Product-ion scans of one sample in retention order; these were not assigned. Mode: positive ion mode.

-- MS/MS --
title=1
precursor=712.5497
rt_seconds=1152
{107.099, 3}
{109.113, 5}
{120.984, 19}
{121.120, 3}
{135.132, 8}
{146.018, 5}
{149.162, 5}
{164.031, 34}
{191.147, 4}
{237.256, 6}
{265.293, 5}
{280.304, 3}
{308.339, 4}
{339.339, 3}
{413.259, 4}
{549.567, 32}
{550.571, 23}
{551.576, 4}
{571.546, 38}
{572.560, 13}
{573.559, 8}
{575.586, 100}
{576.591, 5}
{669.539, 14}
{670.536, 5}
{671.550, 6}
{709.561, 4}

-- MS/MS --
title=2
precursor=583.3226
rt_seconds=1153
{153.113, 29}
{175.059, 33}
{191.208, 30}
{195.091, 31}
{203.257, 42}
{215.210, 35}
{218.984, 39}
{219.107, 31}
{220.059, 33}
{221.140, 32}
{225.056, 31}
{225.154, 33}
{226.233, 30}
{241.050, 29}
{245.129, 38}
{252.204, 36}
{259.043, 31}
{280.316, 35}
{282.323, 33}
{289.243, 31}
{297.137, 30}
{297.188, 47}
{297.315, 36}
{307.147, 52}
{337.158, 29}
{340.303, 35}
{353.281, 30}
{377.129, 29}
{386.100, 30}
{423.241, 36}
{474.074, 49}
{475.239, 29}
{549.553, 37}
{558.098, 100}
{580.393, 33}
{581.362, 59}

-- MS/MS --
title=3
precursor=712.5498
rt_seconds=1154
{120.982, 15}
{121.114, 4}
{123.098, 3}
{123.135, 4}
{124.139, 3}
{135.140, 5}
{149.153, 6}
{164.030, 52}
{237.254, 9}
{238.255, 3}
{239.271, 5}
{265.285, 7}
{311.302, 7}
{413.276, 4}
{433.304, 4}
{549.562, 44}
{550.573, 29}
{551.570, 3}
{571.549, 33}
{572.554, 12}
{573.555, 5}
{575.586, 100}
{669.547, 23}
{670.555, 8}

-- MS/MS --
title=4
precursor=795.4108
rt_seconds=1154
{103.140, 26}
{139.110, 28}
{173.104, 32}
{199.137, 27}
{236.138, 24}
{237.139, 34}
{241.183, 25}
{287.193, 40}
{306.153, 30}
{337.271, 24}
{340.241, 27}
{385.255, 29}
{393.301, 31}
{399.253, 24}
{402.287, 29}
{409.322, 26}
{413.231, 30}
{421.329, 25}
{449.296, 26}
{468.203, 29}
{494.456, 26}
{509.392, 27}
{523.534, 32}
{537.899, 43}
{552.184, 24}
{623.024, 31}
{657.412, 24}
{659.436, 55}
{680.001, 36}
{681.546, 27}
{705.461, 26}
{734.564, 25}
{734.602, 35}
{735.586, 33}
{749.454, 100}
{793.499, 26}

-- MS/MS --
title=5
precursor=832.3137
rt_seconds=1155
{147.085, 5}
{149.063, 10}
{167.080, 15}
{168.080, 4}
{221.113, 5}
{225.073, 16}
{239.129, 42}
{240.129, 10}
{241.125, 5}
{281.091, 21}
{282.093, 6}
{285.042, 4}
{286.051, 6}
{299.105, 59}
{300.107, 11}
{301.105, 5}
{341.069, 12}
{345.025, 6}
{355.119, 100}
{356.122, 33}
{357.115, 13}
{359.081, 17}
{360.079, 9}
{361.085, 4}
{373.130, 8}
{374.127, 4}
{415.092, 17}
{416.095, 11}
{429.152, 10}
{430.156, 7}
{489.131, 4}
{503.178, 7}
{504.186, 5}
{577.210, 5}
{712.572, 5}
{734.604, 4}

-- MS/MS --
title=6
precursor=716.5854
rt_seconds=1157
{95.100, 3}
{109.115, 5}
{121.117, 4}
{123.131, 4}
{135.134, 6}
{149.153, 7}
{164.031, 6}
{219.241, 3}
{237.258, 4}
{247.276, 3}
{265.287, 7}
{280.303, 8}
{311.300, 5}
{550.569, 6}
{572.553, 4}
{575.587, 100}
{576.589, 36}
{577.600, 39}
{578.604, 14}
{713.599, 3}

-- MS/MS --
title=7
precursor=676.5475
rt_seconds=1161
{116.086, 5}
{124.032, 6}
{149.145, 6}
{173.104, 10}
{180.068, 5}
{193.120, 5}
{219.242, 5}
{221.212, 5}
{225.260, 22}
{237.250, 12}
{239.278, 6}
{265.161, 7}
{267.129, 6}
{277.134, 6}
{285.170, 6}
{291.085, 7}
{303.094, 5}
{305.183, 5}
{311.307, 9}
{322.282, 5}
{347.222, 6}
{351.205, 6}
{356.051, 6}
{361.211, 5}
{362.187, 5}
{363.193, 7}
{365.283, 5}
{504.202, 5}
{510.535, 12}
{531.441, 5}
{535.547, 100}
{536.565, 29}
{537.560, 53}
{538.580, 15}
{596.336, 5}
{655.367, 6}

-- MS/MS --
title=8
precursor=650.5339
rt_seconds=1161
{133.011, 7}
{160.984, 7}
{161.044, 6}
{178.006, 6}
{193.040, 6}
{193.115, 12}
{201.006, 7}
{207.240, 9}
{211.077, 7}
{216.218, 7}
{224.227, 6}
{225.248, 8}
{245.150, 7}
{249.134, 7}
{251.136, 8}
{266.153, 7}
{278.132, 8}
{285.281, 8}
{319.231, 7}
{321.285, 7}
{337.145, 7}
{339.119, 8}
{349.287, 6}
{391.260, 8}
{393.164, 7}
{406.157, 6}
{413.324, 6}
{509.531, 100}
{510.524, 30}
{511.525, 9}
{511.556, 6}
{577.364, 6}
{605.523, 6}
{647.500, 11}
{647.629, 6}
{648.510, 6}

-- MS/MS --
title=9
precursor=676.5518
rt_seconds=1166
{128.169, 9}
{135.130, 7}
{141.105, 6}
{155.030, 7}
{160.017, 7}
{174.106, 7}
{188.094, 9}
{211.067, 7}
{226.262, 9}
{235.163, 7}
{259.195, 8}
{278.186, 6}
{283.921, 8}
{287.188, 6}
{310.138, 7}
{335.261, 7}
{355.136, 7}
{357.143, 6}
{363.112, 8}
{365.183, 8}
{379.287, 9}
{383.265, 9}
{409.215, 7}
{411.163, 8}
{501.169, 7}
{520.493, 7}
{521.240, 7}
{532.516, 6}
{535.552, 100}
{536.552, 41}
{537.565, 58}
{538.563, 14}
{558.327, 6}
{594.258, 6}
{657.539, 6}
{674.612, 6}

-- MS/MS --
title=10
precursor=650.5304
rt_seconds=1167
{95.099, 6}
{112.135, 7}
{137.077, 6}
{145.103, 7}
{174.993, 9}
{193.116, 6}
{211.229, 15}
{212.242, 8}
{225.161, 8}
{225.253, 6}
{231.082, 7}
{231.220, 6}
{235.080, 7}
{266.202, 6}
{281.288, 6}
{291.228, 6}
{319.275, 9}
{321.279, 8}
{335.268, 9}
{336.261, 6}
{337.154, 7}
{339.276, 7}
{365.197, 8}
{393.309, 6}
{395.336, 13}
{396.321, 9}
{409.255, 6}
{506.336, 6}
{507.269, 6}
{509.525, 100}
{510.539, 15}
{511.536, 8}
{533.458, 6}
{647.382, 7}
{648.370, 6}
{648.644, 8}

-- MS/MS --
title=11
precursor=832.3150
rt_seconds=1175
{167.079, 25}
{168.082, 4}
{221.114, 13}
{225.075, 19}
{239.129, 47}
{240.132, 11}
{241.127, 5}
{281.092, 15}
{282.092, 4}
{285.049, 10}
{295.146, 5}
{299.103, 49}
{300.107, 14}
{301.105, 8}
{303.063, 4}
{341.069, 7}
{345.031, 7}
{355.119, 100}
{356.123, 34}
{357.118, 16}
{359.079, 29}
{360.084, 8}
{361.078, 6}
{373.136, 7}
{374.135, 5}
{401.045, 4}
{415.098, 23}
{416.093, 4}
{417.102, 5}
{419.051, 7}
{429.153, 12}
{430.152, 7}
{489.126, 3}
{503.176, 6}
{505.175, 4}
{577.195, 4}

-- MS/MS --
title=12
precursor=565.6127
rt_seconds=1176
{100.091, 7}
{123.059, 7}
{139.131, 7}
{147.052, 7}
{161.152, 6}
{194.124, 7}
{206.145, 5}
{209.108, 6}
{209.125, 6}
{219.136, 5}
{257.228, 6}
{267.166, 6}
{269.011, 9}
{281.333, 8}
{282.318, 100}
{283.325, 11}
{288.242, 7}
{293.237, 5}
{297.205, 6}
{297.980, 8}
{298.059, 5}
{298.988, 7}
{299.337, 8}
{307.152, 5}
{309.368, 9}
{310.355, 50}
{311.355, 7}
{315.047, 7}
{315.965, 5}
{316.038, 6}
{327.396, 7}
{379.271, 7}
{428.214, 6}
{477.271, 5}
{562.406, 5}
{563.473, 6}

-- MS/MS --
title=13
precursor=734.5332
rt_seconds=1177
{95.098, 31}
{120.985, 24}
{121.124, 24}
{123.096, 20}
{124.955, 33}
{125.070, 22}
{142.997, 22}
{163.169, 26}
{164.033, 88}
{168.004, 100}
{177.113, 20}
{191.066, 20}
{275.201, 30}
{372.212, 21}
{383.276, 21}
{389.314, 20}
{395.363, 23}
{413.264, 48}
{415.284, 57}
{423.273, 33}
{437.257, 21}
{441.315, 25}
{461.234, 22}
{478.298, 39}
{479.315, 32}
{480.322, 38}
{550.582, 24}
{575.582, 86}
{589.611, 21}
{590.642, 27}
{591.602, 44}
{597.572, 91}
{678.406, 25}
{691.544, 33}
{695.556, 21}
{732.425, 31}

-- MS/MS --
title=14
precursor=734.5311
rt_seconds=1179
{109.115, 19}
{111.080, 14}
{112.088, 17}
{122.121, 18}
{123.135, 18}
{131.086, 17}
{164.030, 45}
{168.009, 28}
{184.077, 14}
{186.018, 35}
{195.135, 18}
{203.182, 15}
{205.134, 14}
{209.096, 16}
{211.165, 15}
{237.144, 24}
{242.167, 14}
{253.151, 18}
{289.278, 16}
{413.261, 54}
{413.371, 15}
{415.279, 25}
{420.168, 14}
{435.239, 37}
{437.274, 17}
{478.306, 50}
{479.322, 30}
{480.304, 29}
{531.248, 15}
{549.555, 45}
{554.782, 14}
{575.583, 30}
{591.615, 28}
{597.566, 100}
{695.551, 19}
{732.559, 15}

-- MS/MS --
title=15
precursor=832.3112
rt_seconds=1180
{149.065, 12}
{167.078, 22}
{221.117, 16}
{225.074, 19}
{239.130, 50}
{240.131, 10}
{241.122, 4}
{267.039, 4}
{281.091, 13}
{285.055, 7}
{295.143, 7}
{299.104, 66}
{300.106, 16}
{301.105, 7}
{303.061, 5}
{341.067, 5}
{345.024, 6}
{355.121, 100}
{356.119, 28}
{357.118, 18}
{358.118, 4}
{359.077, 17}
{360.074, 12}
{373.127, 9}
{374.135, 4}
{415.093, 17}
{416.095, 10}
{417.096, 3}
{419.051, 8}
{420.058, 3}
{429.154, 15}
{431.153, 5}
{475.076, 4}
{489.127, 5}
{503.180, 9}
{504.178, 4}

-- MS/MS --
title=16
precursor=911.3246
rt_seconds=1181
{101.093, 7}
{103.090, 9}
{107.099, 6}
{133.104, 7}
{141.111, 6}
{159.108, 6}
{167.997, 8}
{168.995, 7}
{175.070, 6}
{241.209, 7}
{263.119, 6}
{338.058, 8}
{363.253, 6}
{399.259, 8}
{420.048, 6}
{429.137, 7}
{462.073, 7}
{491.123, 6}
{523.447, 6}
{523.553, 9}
{554.089, 100}
{555.088, 12}
{598.127, 7}
{605.536, 6}
{655.411, 6}
{686.198, 10}
{708.556, 10}
{733.212, 6}
{734.580, 15}
{735.578, 6}
{762.595, 9}
{896.394, 6}
{908.744, 7}
{909.445, 8}
{909.542, 10}
{909.708, 11}

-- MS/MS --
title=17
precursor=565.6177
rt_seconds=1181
{123.061, 12}
{158.988, 8}
{163.102, 7}
{186.081, 6}
{201.157, 6}
{204.091, 6}
{204.156, 7}
{209.121, 6}
{211.062, 9}
{220.236, 6}
{227.213, 6}
{233.156, 8}
{246.065, 8}
{251.163, 10}
{258.163, 7}
{260.160, 6}
{277.064, 6}
{281.328, 21}
{282.319, 100}
{283.322, 14}
{286.190, 6}
{295.975, 10}
{297.971, 12}
{299.345, 11}
{309.162, 7}
{309.367, 13}
{310.353, 83}
{311.359, 16}
{313.983, 8}
{327.380, 15}
{328.392, 17}
{329.121, 6}
{477.275, 7}
{519.329, 6}
{523.291, 6}
{546.473, 7}

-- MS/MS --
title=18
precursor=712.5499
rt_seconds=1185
{95.100, 8}
{97.117, 3}
{120.984, 26}
{121.117, 5}
{135.137, 5}
{146.014, 4}
{164.031, 94}
{177.187, 4}
{182.043, 6}
{219.240, 7}
{237.247, 11}
{239.265, 5}
{265.291, 4}
{280.302, 4}
{311.296, 5}
{314.311, 4}
{413.262, 11}
{415.275, 7}
{417.288, 3}
{452.262, 3}
{549.567, 62}
{550.567, 26}
{551.566, 10}
{571.549, 62}
{572.550, 32}
{573.544, 5}
{575.584, 100}
{590.565, 5}
{669.544, 30}
{670.554, 13}
{672.564, 5}
{709.552, 3}
{710.587, 4}

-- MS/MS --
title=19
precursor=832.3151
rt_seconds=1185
{149.066, 6}
{167.078, 23}
{168.081, 4}
{221.108, 9}
{225.076, 10}
{239.128, 31}
{240.133, 6}
{267.033, 3}
{281.090, 18}
{282.090, 4}
{283.088, 4}
{285.050, 10}
{295.145, 9}
{299.104, 53}
{300.103, 13}
{301.113, 6}
{341.066, 5}
{345.025, 8}
{355.119, 100}
{356.122, 25}
{357.120, 19}
{359.078, 30}
{360.080, 8}
{361.071, 5}
{373.130, 14}
{374.138, 4}
{401.040, 3}
{415.095, 18}
{416.096, 9}
{417.092, 5}
{419.053, 8}
{420.062, 4}
{429.152, 16}
{430.155, 4}
{431.145, 6}
{503.181, 6}

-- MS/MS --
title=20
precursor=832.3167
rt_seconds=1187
{149.062, 11}
{167.078, 21}
{221.115, 12}
{223.110, 6}
{225.073, 16}
{226.076, 5}
{239.128, 58}
{240.131, 10}
{241.127, 5}
{281.089, 11}
{285.047, 10}
{295.143, 7}
{299.102, 62}
{300.103, 18}
{301.101, 8}
{341.065, 9}
{345.037, 5}
{355.121, 100}
{356.118, 38}
{357.119, 19}
{358.123, 4}
{359.079, 22}
{360.085, 7}
{361.075, 7}
{373.138, 13}
{375.130, 5}
{415.097, 18}
{416.107, 6}
{417.093, 4}
{419.052, 8}
{420.056, 4}
{429.149, 19}
{430.153, 5}
{431.141, 8}
{489.125, 7}
{503.182, 11}

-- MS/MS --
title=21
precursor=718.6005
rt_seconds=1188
{95.100, 4}
{121.117, 7}
{135.136, 6}
{237.255, 7}
{239.270, 4}
{265.290, 8}
{308.336, 4}
{311.296, 4}
{339.339, 4}
{340.335, 4}
{575.586, 100}
{576.586, 39}
{577.599, 53}
{578.606, 20}

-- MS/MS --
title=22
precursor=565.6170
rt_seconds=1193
{120.116, 8}
{135.022, 9}
{142.098, 6}
{144.059, 7}
{159.072, 7}
{171.037, 8}
{193.042, 7}
{193.086, 6}
{205.155, 7}
{211.160, 7}
{211.224, 6}
{253.147, 7}
{255.107, 7}
{277.218, 13}
{279.184, 7}
{281.332, 11}
{282.318, 100}
{283.325, 24}
{285.337, 6}
{299.352, 10}
{299.985, 6}
{300.338, 8}
{309.370, 17}
{310.353, 91}
{311.354, 23}
{313.975, 7}
{321.283, 6}
{327.282, 9}
{327.384, 17}
{357.199, 6}
{403.011, 7}
{408.122, 6}
{477.277, 11}
{511.275, 7}
{521.343, 6}
{563.456, 9}

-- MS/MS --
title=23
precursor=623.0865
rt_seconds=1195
{126.009, 6}
{274.974, 3}
{289.985, 11}
{290.971, 4}
{291.979, 6}
{309.991, 5}
{311.991, 4}
{330.005, 6}
{332.000, 10}
{333.994, 4}
{352.011, 10}
{354.003, 6}
{374.019, 4}
{392.029, 4}
{394.025, 22}
{396.024, 6}
{414.036, 18}
{416.034, 13}
{456.054, 23}
{458.047, 6}
{476.061, 24}
{477.062, 4}
{478.055, 40}
{479.059, 5}
{496.073, 6}
{540.081, 100}
{541.083, 14}
{558.096, 30}
{559.092, 5}

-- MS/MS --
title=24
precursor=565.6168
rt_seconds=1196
{125.110, 6}
{153.025, 6}
{164.137, 7}
{170.053, 6}
{181.105, 6}
{191.134, 6}
{209.104, 7}
{217.136, 7}
{218.124, 6}
{247.952, 6}
{271.202, 6}
{272.049, 6}
{273.016, 6}
{276.197, 7}
{279.205, 8}
{281.214, 6}
{281.333, 22}
{282.320, 75}
{299.345, 15}
{300.347, 9}
{301.219, 14}
{309.365, 22}
{310.352, 100}
{311.357, 13}
{312.362, 6}
{315.978, 12}
{327.378, 37}
{331.315, 7}
{339.970, 8}
{340.208, 6}
{359.095, 7}
{415.394, 8}
{524.391, 6}
{562.467, 6}
{563.460, 23}
{563.612, 6}

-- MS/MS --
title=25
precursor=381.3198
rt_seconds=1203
{107.102, 9}
{112.094, 20}
{114.073, 7}
{126.106, 27}
{137.076, 8}
{150.110, 7}
{152.124, 8}
{163.108, 9}
{175.058, 19}
{176.090, 10}
{178.119, 11}
{180.129, 16}
{206.151, 7}
{211.170, 9}
{213.003, 8}
{221.162, 7}
{224.125, 8}
{225.191, 30}
{234.147, 49}
{236.162, 30}
{237.186, 9}
{242.064, 10}
{263.168, 18}
{264.897, 7}
{265.189, 12}
{277.147, 8}
{279.209, 21}
{291.212, 86}
{292.218, 14}
{304.248, 9}
{315.243, 11}
{324.202, 9}
{336.274, 100}
{337.273, 14}
{343.282, 7}
{379.308, 14}

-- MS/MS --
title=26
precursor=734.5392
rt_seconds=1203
{120.984, 28}
{124.956, 32}
{133.101, 47}
{137.089, 26}
{147.031, 27}
{151.092, 31}
{161.110, 36}
{164.029, 66}
{165.016, 27}
{168.003, 82}
{179.088, 31}
{186.005, 32}
{217.224, 33}
{226.056, 27}
{243.001, 26}
{253.138, 41}
{265.163, 30}
{273.044, 28}
{299.230, 61}
{367.302, 28}
{375.195, 26}
{399.155, 31}
{413.265, 100}
{414.268, 36}
{415.289, 30}
{432.070, 27}
{435.254, 35}
{436.252, 34}
{457.196, 32}
{478.308, 53}
{480.307, 57}
{530.883, 28}
{575.567, 36}
{591.602, 32}
{597.577, 62}
{695.552, 58}

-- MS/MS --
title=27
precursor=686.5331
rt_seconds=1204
{95.098, 4}
{109.119, 4}
{120.982, 7}
{124.069, 4}
{125.147, 7}
{164.029, 17}
{181.107, 3}
{218.949, 3}
{237.253, 3}
{239.272, 3}
{280.303, 5}
{305.198, 3}
{311.297, 4}
{313.309, 4}
{523.543, 18}
{545.530, 15}
{549.565, 100}
{550.567, 7}
{643.529, 5}

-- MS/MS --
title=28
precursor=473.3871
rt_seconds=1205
{132.155, 15}
{133.003, 35}
{147.025, 11}
{157.045, 12}
{161.042, 19}
{175.052, 24}
{200.982, 19}
{201.051, 12}
{213.008, 24}
{225.017, 12}
{231.156, 14}
{250.162, 13}
{252.063, 11}
{255.212, 10}
{289.141, 11}
{289.225, 11}
{298.246, 10}
{310.106, 14}
{341.052, 10}
{361.344, 10}
{372.216, 10}
{383.348, 12}
{388.156, 10}
{407.393, 10}
{414.046, 10}
{421.300, 12}
{430.290, 10}
{441.276, 11}
{471.394, 100}

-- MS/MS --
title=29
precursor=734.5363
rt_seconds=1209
{133.006, 50}
{135.020, 28}
{167.999, 45}
{175.056, 65}
{186.017, 88}
{200.937, 25}
{200.985, 34}
{216.952, 50}
{226.980, 100}
{237.242, 30}
{263.126, 38}
{263.146, 31}
{271.014, 28}
{295.184, 49}
{299.234, 28}
{301.254, 43}
{346.084, 25}
{349.228, 29}
{407.064, 26}
{413.252, 56}
{415.286, 47}
{416.305, 34}
{451.346, 25}
{478.303, 55}
{480.305, 34}
{487.468, 28}
{529.188, 29}
{539.004, 30}
{575.582, 33}
{596.263, 29}
{597.571, 35}
{670.617, 26}
{673.600, 33}
{690.413, 29}
{691.518, 60}
{691.607, 44}

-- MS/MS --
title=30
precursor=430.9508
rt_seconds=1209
{138.096, 4}
{156.973, 7}
{158.986, 100}
{164.942, 6}
{165.017, 4}
{204.091, 4}
{221.147, 4}
{226.979, 19}
{227.988, 10}
{229.048, 4}
{233.059, 8}
{238.077, 4}
{251.079, 5}
{253.101, 6}
{261.162, 4}
{264.034, 6}
{289.217, 4}
{297.041, 5}
{297.218, 4}
{311.302, 6}
{311.335, 6}
{343.262, 4}
{365.115, 4}
{373.285, 4}
{428.379, 9}
{429.313, 8}
{429.376, 19}

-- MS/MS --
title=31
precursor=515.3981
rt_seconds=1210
{135.021, 26}
{172.049, 26}
{175.055, 100}
{176.062, 50}
{176.087, 44}
{176.971, 23}
{177.064, 24}
{177.115, 22}
{179.097, 24}
{189.035, 24}
{200.982, 50}
{237.140, 28}
{247.127, 60}
{251.062, 73}
{253.057, 26}
{255.057, 25}
{293.056, 26}
{305.114, 26}
{319.059, 32}
{319.156, 25}
{334.159, 29}
{343.228, 26}
{371.286, 38}
{379.087, 30}
{447.098, 28}
{459.335, 28}
{513.470, 31}

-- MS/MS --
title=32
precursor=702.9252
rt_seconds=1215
{158.985, 16}
{226.983, 100}
{227.986, 4}
{362.978, 11}
{430.976, 5}

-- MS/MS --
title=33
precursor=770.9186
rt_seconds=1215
{158.985, 18}
{226.982, 100}
{227.990, 4}
{294.982, 8}
{362.979, 22}
{430.968, 9}

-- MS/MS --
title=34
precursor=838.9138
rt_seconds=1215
{158.985, 15}
{226.983, 100}
{294.979, 12}
{362.979, 42}
{430.974, 34}
{498.967, 7}
{566.965, 6}
{837.294, 4}

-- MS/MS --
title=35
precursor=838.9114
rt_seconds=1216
{158.988, 8}
{226.983, 100}
{227.986, 5}
{294.983, 13}
{362.978, 38}
{430.976, 35}
{498.968, 7}
{566.966, 6}

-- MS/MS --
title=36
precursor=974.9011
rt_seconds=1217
{158.985, 6}
{200.976, 3}
{216.945, 4}
{226.982, 100}
{227.989, 3}
{294.980, 10}
{362.977, 55}
{430.974, 67}
{431.964, 7}
{498.977, 22}
{566.964, 21}
{634.962, 11}
{702.961, 8}
{770.955, 7}

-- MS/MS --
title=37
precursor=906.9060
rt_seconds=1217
{158.986, 10}
{216.958, 4}
{226.984, 100}
{294.980, 11}
{352.959, 4}
{362.976, 48}
{363.986, 3}
{430.973, 41}
{498.976, 13}
{566.977, 6}
{634.987, 3}

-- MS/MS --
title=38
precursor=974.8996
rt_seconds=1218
{158.985, 17}
{226.943, 3}
{226.983, 79}
{227.985, 3}
{294.982, 16}
{362.978, 56}
{363.971, 6}
{377.305, 3}
{430.978, 100}
{431.986, 5}
{498.974, 20}
{513.311, 3}
{566.976, 20}
{567.964, 3}
{568.971, 3}
{634.969, 9}
{702.946, 3}
{702.982, 7}
{770.962, 4}

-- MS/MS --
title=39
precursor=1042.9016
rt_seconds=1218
{158.985, 9}
{216.953, 5}
{226.985, 100}
{227.991, 4}
{228.993, 4}
{294.980, 15}
{308.355, 3}
{309.052, 3}
{362.978, 82}
{363.985, 6}
{430.978, 99}
{431.970, 5}
{445.306, 4}
{466.133, 3}
{498.975, 46}
{499.976, 4}
{503.025, 3}
{566.969, 27}
{567.981, 3}
{624.934, 4}
{634.965, 41}
{702.960, 16}
{708.046, 3}
{708.555, 5}
{734.580, 6}
{760.942, 4}
{770.970, 10}
{771.974, 4}
{828.948, 4}
{838.937, 3}
{906.937, 4}

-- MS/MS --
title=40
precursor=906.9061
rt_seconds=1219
{158.987, 11}
{226.984, 100}
{227.990, 3}
{294.980, 9}
{362.979, 67}
{363.987, 4}
{430.975, 63}
{498.973, 17}
{513.300, 3}
{566.963, 10}
{702.979, 4}

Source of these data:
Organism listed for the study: Colostethus panamansis
Mass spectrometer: maXis
This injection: setting: dorsal skin; medium: R2A broth; extract: ethyl acetate
Data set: 3D molecular cartography of the Panamanian rocket frog Colostethus panamansis (Dendrobatidae)
Accession: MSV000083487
